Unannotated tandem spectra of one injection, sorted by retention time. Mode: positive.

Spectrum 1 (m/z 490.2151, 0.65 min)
78.010	10
144.068	12
171.076	18
189.084	21
197.092	12
203.102	100
204.109	13
211.105	10
216.098	11
217.081	92
217.122	17
227.069	20
229.118	13
230.110	10
242.111	17
244.086	11
245.085	13
274.139	11
275.155	9
291.150	9
302.164	10
357.223	10

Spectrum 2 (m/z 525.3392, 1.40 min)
86.099	21
101.109	19
102.059	21
147.113	25
202.135	18
209.133	19
210.109	18
227.112	20
238.022	20
244.167	51
245.165	18
256.130	20
282.067	19
296.154	25
300.019	22
305.029	19
312.065	20
326.063	18
341.220	100
366.160	18
447.251	21
523.268	25

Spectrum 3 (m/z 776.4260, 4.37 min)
227.103	5
229.153	10
230.115	9
244.126	8
245.114	100
246.116	10
247.111	5
296.194	6
331.159	7
344.177	6
373.170	7
496.315	11
527.287	7
583.327	21
584.323	6
626.354	9
682.389	6
707.408	19
708.408	15
725.419	63
726.424	20
727.424	8

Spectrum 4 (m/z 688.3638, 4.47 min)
183.147	20
229.153	21
230.114	100
231.119	19
244.128	49
245.124	18
246.041	16
301.160	21
323.164	17
327.111	17
334.134	16
337.222	25
338.223	20
365.221	29
420.215	16
453.774	17
468.742	17
512.301	19
586.153	17
609.347	23
673.337	18
686.823	26

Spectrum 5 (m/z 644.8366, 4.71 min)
72.094	18
90.070	20
183.148	20
197.126	41
199.103	37
213.120	18
227.099	35
229.147	46
230.114	24
241.150	23
245.100	26
314.215	17
326.168	24
342.174	18
344.176	100
344.224	21
345.175	38
391.202	18
456.261	22
553.754	18
583.312	62
584.311	38

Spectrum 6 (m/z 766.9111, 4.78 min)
108.861	13
169.127	17
227.098	26
247.112	14
248.193	13
336.138	12
344.176	100
354.735	14
409.197	38
455.251	17
456.267	13
472.225	16
508.270	38
509.270	38
510.276	17
540.574	13
559.008	14
563.095	13
583.313	48
583.384	15
607.334	74
608.340	14

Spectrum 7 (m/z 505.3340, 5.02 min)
119.002	11
120.085	12
128.068	12
140.083	12
189.989	15
208.108	10
217.119	10
221.100	11
268.971	11
276.030	12
291.045	13
297.123	12
305.022	12
335.989	11
341.081	10
341.253	12
342.875	10
346.928	10
373.166	13
404.120	13
424.705	15
505.334	100

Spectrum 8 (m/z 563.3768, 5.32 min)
133.075	13
152.058	11
157.132	12
188.960	11
190.030	10
223.109	13
266.957	10
283.146	12
302.991	13
319.910	10
361.157	10
366.168	12
373.074	12
399.121	10
408.086	10
412.205	10
429.178	13
450.093	10
466.665	13
483.026	10
542.169	10
563.375	100

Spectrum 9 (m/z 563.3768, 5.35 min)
141.099	19
199.127	13
223.008	12
239.047	11
267.057	11
290.994	11
305.090	17
314.059	12
315.982	12
327.197	11
342.158	13
342.974	12
347.017	11
364.147	11
371.007	12
371.264	11
372.809	12
377.186	11
403.022	14
453.976	12
534.245	11
563.376	100

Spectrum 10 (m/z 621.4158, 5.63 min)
134.014	7
136.925	12
167.126	9
186.120	8
192.987	12
209.106	7
259.122	8
278.920	7
293.144	8
376.703	9
401.215	10
430.983	7
437.990	8
442.992	8
451.176	8
477.984	7
478.996	9
493.236	7
539.998	7
594.158	8
600.995	8
621.420	100

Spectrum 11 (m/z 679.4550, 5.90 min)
62.890	14
117.091	10
131.005	10
153.015	11
198.992	10
249.062	10
318.105	12
332.982	13
343.032	10
356.806	9
451.066	11
465.720	11
474.192	10
477.028	13
481.083	10
515.093	12
547.094	14
561.067	10
569.005	12
572.134	9
585.040	11
679.457	100

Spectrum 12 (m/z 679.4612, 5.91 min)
115.090	10
129.103	10
131.001	11
164.931	11
233.161	10
256.266	12
259.062	11
346.940	11
366.027	8
374.388	12
398.874	10
401.196	10
404.056	10
414.812	12
438.045	11
453.185	11
549.017	10
563.391	9
587.992	9
588.277	9
649.036	9
679.461	100

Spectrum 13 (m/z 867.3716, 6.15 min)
155.103	1
177.093	1
178.018	1
190.771	1
222.098	1
244.102	1
248.752	1
274.253	1
291.934	1
344.264	1
367.867	1
421.438	1
422.382	1
437.191	4
437.247	1
438.194	2
453.168	100
454.169	26
455.169	14
455.248	1
456.176	3
867.382	1

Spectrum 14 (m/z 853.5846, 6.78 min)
115.039	12
117.091	16
128.954	12
140.067	10
152.036	13
169.098	10
176.069	11
198.984	10
245.019	10
330.152	11
466.206	12
495.527	11
510.862	10
535.257	13
551.517	10
552.905	10
592.968	10
761.112	13
807.984	11
849.623	12
851.536	12
853.592	100

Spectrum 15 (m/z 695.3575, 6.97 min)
154.136	13
177.112	13
191.031	17
226.085	15
241.130	15
251.046	37
289.067	11
359.157	9
377.244	11
379.169	12
393.240	12
415.124	11
424.356	9
449.080	18
470.115	10
482.222	10
525.224	100
526.232	28
528.224	11
543.233	12
652.505	10
695.361	37

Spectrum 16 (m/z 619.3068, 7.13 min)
132.990	12
145.094	12
151.011	11
195.017	16
213.110	11
328.137	11
366.915	12
367.959	13
386.920	13
417.169	11
430.902	14
439.136	10
457.249	10
464.208	14
467.233	19
477.974	20
495.961	12
521.209	10
558.004	15
583.245	14
616.891	12
619.310	100

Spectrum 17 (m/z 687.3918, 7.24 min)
129.101	13
162.049	11
180.079	11
190.016	11
249.012	11
258.992	12
291.187	12
313.183	12
315.112	24
316.980	10
377.189	11
395.274	47
396.280	11
416.697	14
444.669	12
503.249	13
517.257	11
527.052	11
541.339	22
543.345	16
652.887	12
687.396	100

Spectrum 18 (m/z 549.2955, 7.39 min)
95.062	7
104.991	12
118.095	9
149.019	9
184.929	10
233.111	9
234.115	10
247.202	9
275.123	10
275.993	8
302.199	8
341.911	10
366.370	11
379.170	100
380.047	8
380.170	22
475.198	13
478.275	10
532.198	8
546.370	8
547.244	8
547.397	10

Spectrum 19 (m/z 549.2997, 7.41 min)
104.992	7
111.042	4
133.084	5
148.069	7
166.895	4
215.098	9
216.109	4
221.133	4
233.115	10
235.104	4
249.115	5
275.119	5
302.952	5
321.286	5
379.172	100
380.175	16
381.171	6
465.257	4
473.310	4
475.202	6
533.014	4
549.295	14

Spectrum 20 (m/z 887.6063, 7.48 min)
129.099	6
175.028	5
217.931	7
227.156	6
268.883	6
273.098	6
279.146	6
296.815	6
301.863	5
335.145	6
346.858	5
379.186	5
455.049	7
455.297	100
455.353	12
456.301	31
457.309	6
509.044	8
543.270	5
643.205	7
805.201	6
829.050	5

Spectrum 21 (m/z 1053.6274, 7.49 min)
236.986	8
455.316	9
514.066	7
544.281	8
545.288	15
549.300	100
549.399	8
550.298	31
551.322	14
561.284	11
563.298	8
601.957	9
677.050	12
680.318	7
722.837	8
827.940	10
873.122	8
908.177	7
920.234	10
921.242	8
994.041	9
1015.896	7

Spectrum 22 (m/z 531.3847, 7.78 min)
124.965	12
136.927	8
151.003	12
175.034	12
187.046	10
207.005	13
245.134	11
313.104	10
341.227	11
345.256	8
361.258	11
401.223	10
411.091	9
421.074	9
436.170	14
437.204	9
449.190	9
471.322	10
472.246	9
507.219	10
528.315	9
531.385	100

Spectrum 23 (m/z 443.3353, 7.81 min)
102.095	13
109.111	11
131.000	10
161.071	11
176.065	11
181.123	8
234.985	12
257.205	11
271.097	8
272.096	5
279.867	10
283.256	7
284.090	9
284.267	7
296.961	7
308.974	8
309.202	10
324.050	8
324.326	8
340.328	8
399.244	7
443.333	100

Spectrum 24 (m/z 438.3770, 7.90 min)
84.079	11
87.047	18
112.999	19
156.067	16
177.109	13
181.121	14
183.076	15
188.932	13
195.122	11
202.157	14
212.055	16
227.873	14
229.144	14
233.110	100
234.118	12
239.149	25
239.954	14
244.872	14
252.019	16
253.182	43
275.135	14
408.945	14

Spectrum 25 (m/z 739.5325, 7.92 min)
95.087	6
130.108	6
149.988	6
163.111	6
166.090	6
176.036	10
193.114	7
211.131	10
223.130	7
247.076	15
299.261	6
333.167	6
343.084	7
360.155	7
361.239	6
368.774	7
377.201	7
381.260	100
382.265	31
429.890	8
519.040	7
621.188	6

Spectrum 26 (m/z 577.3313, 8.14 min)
104.994	11
125.052	8
132.101	10
149.019	9
162.054	11
233.112	16
245.106	8
262.020	11
280.031	8
284.312	9
307.963	8
338.169	10
371.149	10
379.173	100
380.171	27
407.204	46
408.209	9
505.346	8
533.391	8
575.402	19
575.483	10
577.335	14

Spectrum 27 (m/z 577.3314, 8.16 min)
104.991	12
149.019	13
169.098	18
215.112	13
233.114	28
243.130	12
249.998	10
261.143	16
299.045	16
303.170	12
351.717	16
379.171	100
380.174	40
380.241	17
406.385	12
407.199	36
407.238	15
407.267	10
408.203	18
409.191	10
573.343	10
575.421	11

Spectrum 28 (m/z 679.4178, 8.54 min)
153.123	3
170.116	3
184.070	4
195.097	3
219.180	3
232.130	3
249.112	3
259.014	3
323.181	4
324.196	4
353.270	4
367.981	3
434.182	3
446.321	4
466.347	3
508.743	4
544.657	4
551.321	5
607.633	4
645.461	3
675.794	3
679.419	100

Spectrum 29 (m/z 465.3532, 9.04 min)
123.116	13
145.099	8
149.096	7
160.038	16
184.891	9
234.974	9
241.988	11
275.122	10
352.221	6
353.203	13
353.253	11
354.237	10
358.140	12
364.291	10
377.692	6
385.181	6
421.258	12
449.308	6
463.351	10
465.354	100

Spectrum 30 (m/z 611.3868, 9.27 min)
87.045	24
97.108	12
121.065	18
123.119	12
139.071	13
157.085	12
158.128	13
184.916	17
200.118	25
216.920	14
226.953	12
227.124	14
229.137	16
258.173	13
268.121	13
326.166	13
406.955	13
407.994	13
482.934	13
543.539	13
565.550	25
611.387	100

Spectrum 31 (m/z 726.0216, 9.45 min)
99.083	8
115.071	8
117.095	20
155.090	9
156.851	9
175.134	8
180.095	8
186.122	8
215.142	13
233.176	19
237.112	8
245.165	8
273.193	8
302.700	8
331.736	8
551.505	20
663.451	8
664.453	16
685.436	100
686.435	88
687.440	19
687.527	8

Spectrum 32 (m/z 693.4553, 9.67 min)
81.069	10
83.084	9
131.101	11
132.100	9
146.872	9
171.105	10
221.231	9
239.235	10
244.855	12
247.246	10
329.244	10
437.221	9
505.387	10
506.350	11
532.373	10
551.503	28
552.508	30
628.519	12
675.423	10
676.477	9
691.453	21
693.454	100

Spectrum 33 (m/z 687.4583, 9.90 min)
87.044	27
98.986	13
115.073	11
120.964	14
133.066	13
158.123	11
193.089	12
195.005	13
215.141	13
244.158	13
260.106	12
261.167	14
284.815	16
290.828	14
362.802	11
437.904	17
439.969	13
515.320	11
532.340	11
575.368	11
685.434	100
685.496	16

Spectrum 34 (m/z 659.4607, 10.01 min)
131.073	9
149.116	9
162.049	11
172.113	11
175.038	11
223.177	12
225.109	12
226.950	11
238.070	10
245.072	10
251.077	10
335.186	11
355.099	9
465.329	15
481.253	9
503.341	9
547.345	9
577.453	10
582.989	9
599.445	25
657.427	10
659.461	100

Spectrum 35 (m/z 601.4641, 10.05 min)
153.148	14
163.146	14
237.050	12
261.222	12
267.229	13
273.232	12
301.045	13
321.140	11
374.950	11
421.258	15
435.377	15
448.297	12
460.966	13
462.970	12
491.256	12
533.344	12
584.459	12
598.338	12
599.451	20
599.617	14
599.871	17
601.463	100

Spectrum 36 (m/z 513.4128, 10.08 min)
71.925	12
90.976	9
122.034	9
162.016	11
172.035	8
174.999	9
176.060	9
185.904	9
207.102	10
256.266	9
284.291	9
300.132	9
331.143	8
337.197	9
371.155	12
434.197	9
443.316	10
469.349	8
477.302	8
510.364	9
510.831	9
513.415	100

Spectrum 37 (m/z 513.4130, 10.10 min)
83.048	5
101.055	5
123.114	6
130.163	4
142.935	7
176.071	4
184.887	4
210.068	4
245.085	5
283.263	5
310.081	4
331.204	4
381.869	4
400.703	5
404.109	4
426.797	5
428.257	5
465.468	4
469.323	8
475.216	4
477.350	4
513.414	100

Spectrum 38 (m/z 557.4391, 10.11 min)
87.043	14
89.064	15
123.026	11
167.070	12
176.074	14
184.886	15
184.981	11
190.974	13
209.124	16
218.927	11
222.133	10
249.141	11
284.922	9
352.793	9
443.425	12
481.141	9
537.984	10
548.515	10
554.561	11
555.385	11
555.530	12
557.441	100

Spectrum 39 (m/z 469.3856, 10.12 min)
140.064	3
146.910	2
159.117	2
177.114	2
182.931	2
184.888	3
189.014	2
256.113	3
262.026	2
289.196	2
319.927	3
334.391	3
344.854	3
355.075	2
380.250	3
401.172	2
427.294	3
451.286	3
465.536	2
466.351	2
467.554	2
469.384	100

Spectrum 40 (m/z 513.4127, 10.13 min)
85.100	4
91.052	5
107.968	3
121.062	3
154.099	4
175.033	4
185.099	4
240.272	4
256.262	8
283.266	4
284.261	4
307.767	4
336.215	5
347.777	4
354.976	5
396.266	4
444.672	3
464.927	5
469.320	4
492.376	5
497.139	3
513.411	100

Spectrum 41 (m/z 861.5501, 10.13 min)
143.071	12
149.054	14
324.806	12
415.176	86
415.249	12
416.177	26
471.234	100
472.241	23
527.301	46
528.303	22
529.312	13
563.224	24
564.219	13
581.238	28
583.354	17
584.252	12
619.293	23
637.300	19
675.355	12
694.357	15
731.416	13
861.540	27

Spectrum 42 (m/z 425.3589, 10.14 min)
103.049	8
133.931	7
140.925	12
144.996	10
201.166	7
243.081	7
247.180	6
277.250	5
286.168	5
299.244	4
315.194	12
324.323	12
335.152	7
365.157	10
383.439	7
386.173	7
387.056	6
425.359	100

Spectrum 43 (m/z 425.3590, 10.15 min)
84.079	4
109.101	4
120.087	5
135.003	5
138.121	3
162.054	4
167.057	6
179.141	6
182.190	3
183.133	4
184.894	3
185.884	5
186.055	3
213.089	6
307.139	3
353.188	4
383.334	3
385.235	3
386.180	3
423.231	3
423.292	3
425.359	100

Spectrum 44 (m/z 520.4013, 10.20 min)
86.095	14
149.024	15
149.102	18
181.968	15
184.891	14
191.106	33
209.113	13
232.132	32
237.103	13
250.144	100
251.148	32
278.142	34
292.233	13
296.148	22
337.131	17
358.280	13
362.261	16
370.748	15
409.275	30
456.348	14
501.235	15
520.398	40

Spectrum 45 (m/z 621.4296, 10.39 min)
148.081	10
150.067	15
157.120	11
174.051	10
183.066	13
186.903	11
226.959	18
284.817	12
302.811	11
340.318	11
367.067	12
371.169	14
433.716	16
445.155	11
452.246	12
455.219	14
457.257	11
457.993	13
520.659	12
619.368	54
619.921	12
621.432	100

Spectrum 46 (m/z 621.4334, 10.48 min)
140.065	13
145.051	15
151.940	14
163.076	12
175.133	19
212.945	13
242.292	14
270.248	15
277.141	17
282.281	13
288.011	14
378.203	15
396.924	14
419.217	14
420.733	12
574.363	12
613.381	17
618.411	22
619.364	77
619.440	28
619.516	12
621.433	100

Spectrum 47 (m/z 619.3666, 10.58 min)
166.113	19
176.074	16
177.048	14
184.889	21
216.925	20
241.108	15
245.109	15
264.278	16
284.912	15
302.825	13
326.784	13
337.931	13
338.220	14
459.394	15
499.372	13
507.359	13
517.326	13
577.379	13
596.357	16
617.403	15
617.493	19
619.367	100

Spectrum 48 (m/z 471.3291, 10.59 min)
117.069	9
156.985	9
161.013	9
170.157	9
172.110	7
186.061	13
235.141	8
245.069	7
253.009	9
288.200	8
299.038	12
360.217	15
370.223	8
381.201	9
387.726	9
405.264	8
423.371	21
425.295	8
431.339	13
469.312	20
469.401	13
471.329	100

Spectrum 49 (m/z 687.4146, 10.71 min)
89.056	12
107.970	12
117.880	13
149.043	11
158.964	11
169.047	11
200.116	12
212.131	12
249.116	12
278.987	15
290.184	11
346.888	15
358.981	12
402.042	11
465.370	13
494.842	13
509.175	11
538.491	12
632.382	17
684.354	15
685.434	20
687.416	100

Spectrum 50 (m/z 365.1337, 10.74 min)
133.089	70
138.996	55
140.072	61
162.052	100
163.000	72
183.187	98
184.138	63
184.889	100
185.901	58
186.183	91
235.129	82
240.078	66
251.046	61
264.818	51
349.315	78
363.166	72
363.325	72

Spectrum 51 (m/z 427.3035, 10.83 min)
107.965	19
120.988	12
135.117	16
152.065	14
158.967	12
162.055	12
172.108	13
185.113	12
191.909	11
210.045	12
211.899	12
225.109	12
227.861	15
258.956	15
313.207	11
353.671	12
390.180	13
399.304	12
409.405	20
425.291	17
425.328	16
427.303	100

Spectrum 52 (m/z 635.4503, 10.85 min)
90.978	10
172.110	11
192.066	10
218.916	10
225.118	11
226.947	10
242.855	10
253.006	11
255.275	10
298.135	13
301.001	10
322.882	10
459.214	10
467.267	11
467.305	11
467.417	11
523.322	12
523.393	10
525.419	10
572.450	10
633.433	49
635.447	100

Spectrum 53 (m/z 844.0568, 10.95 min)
87.046	18
101.098	17
102.107	19
200.120	53
204.130	16
215.148	29
229.140	31
230.181	15
233.204	16
264.184	19
287.185	16
295.085	14
302.211	16
318.238	14
437.792	16
530.755	16
540.172	15
647.408	15
752.833	15
841.077	31
841.572	27
844.050	100

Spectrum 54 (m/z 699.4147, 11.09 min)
115.071	10
123.941	10
145.099	9
157.122	10
158.967	10
175.044	10
199.125	11
208.889	10
226.947	17
228.153	10
315.138	12
396.979	9
427.829	11
431.822	9
439.299	13
487.326	11
496.333	9
589.307	9
603.319	9
611.423	10
670.434	11
699.415	100

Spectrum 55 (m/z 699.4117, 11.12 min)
99.078	10
133.086	12
158.963	19
175.141	11
177.133	10
185.126	10
188.941	11
226.953	15
229.147	11
252.913	11
261.158	10
311.313	10
357.099	10
368.997	13
394.819	14
407.050	13
445.805	11
480.800	12
539.329	10
563.391	11
632.420	11
699.412	100

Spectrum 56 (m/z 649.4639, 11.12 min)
107.964	17
155.110	16
163.001	16
167.075	19
169.085	24
176.065	18
199.130	18
208.969	20
211.060	27
213.071	42
307.272	16
378.136	17
535.317	24
537.334	37
587.543	16
617.907	17
625.923	16
646.422	16
646.918	19
647.439	75
647.755	16
649.462	100

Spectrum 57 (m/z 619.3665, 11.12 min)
103.005	12
123.041	10
135.006	13
158.961	12
175.033	12
216.923	12
225.013	11
278.987	13
288.956	14
309.195	10
323.954	13
352.807	11
372.912	10
393.185	10
399.009	10
437.034	11
480.987	13
518.741	17
535.265	11
616.495	10
616.571	18
619.362	100

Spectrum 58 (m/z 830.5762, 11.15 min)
117.097	11
164.911	13
200.119	17
208.019	16
223.906	13
225.040	11
226.950	21
254.976	14
259.151	13
295.156	11
312.827	13
334.167	12
337.164	15
349.276	12
371.188	11
389.034	15
406.947	12
429.117	12
531.002	12
582.414	13
582.765	12
830.569	100

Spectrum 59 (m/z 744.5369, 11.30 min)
149.130	15
158.962	26
159.029	21
195.000	14
200.130	18
204.141	19
286.834	16
293.216	14
308.150	32
313.193	15
361.135	16
369.088	16
487.322	14
495.257	15
509.820	14
551.316	17
630.927	14
682.490	19
684.534	19
700.158	14
742.524	38
744.539	100

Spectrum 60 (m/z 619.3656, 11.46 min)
90.978	14
100.047	15
109.107	23
144.989	15
158.961	25
186.960	13
209.916	13
221.136	16
269.095	14
282.284	13
305.300	13
315.152	15
327.096	13
357.152	18
467.202	13
559.525	25
575.274	13
581.021	12
594.417	14
596.886	13
617.445	17
619.364	100

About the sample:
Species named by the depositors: Homo sapiens
Mass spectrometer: maXis
Preparation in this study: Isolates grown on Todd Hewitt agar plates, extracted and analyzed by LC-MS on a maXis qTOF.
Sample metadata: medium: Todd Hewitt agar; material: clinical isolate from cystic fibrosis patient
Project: CF Strains Todd Hewitt Agar
Tags: Cystic fibrosis, bacterial isolates
MassIVE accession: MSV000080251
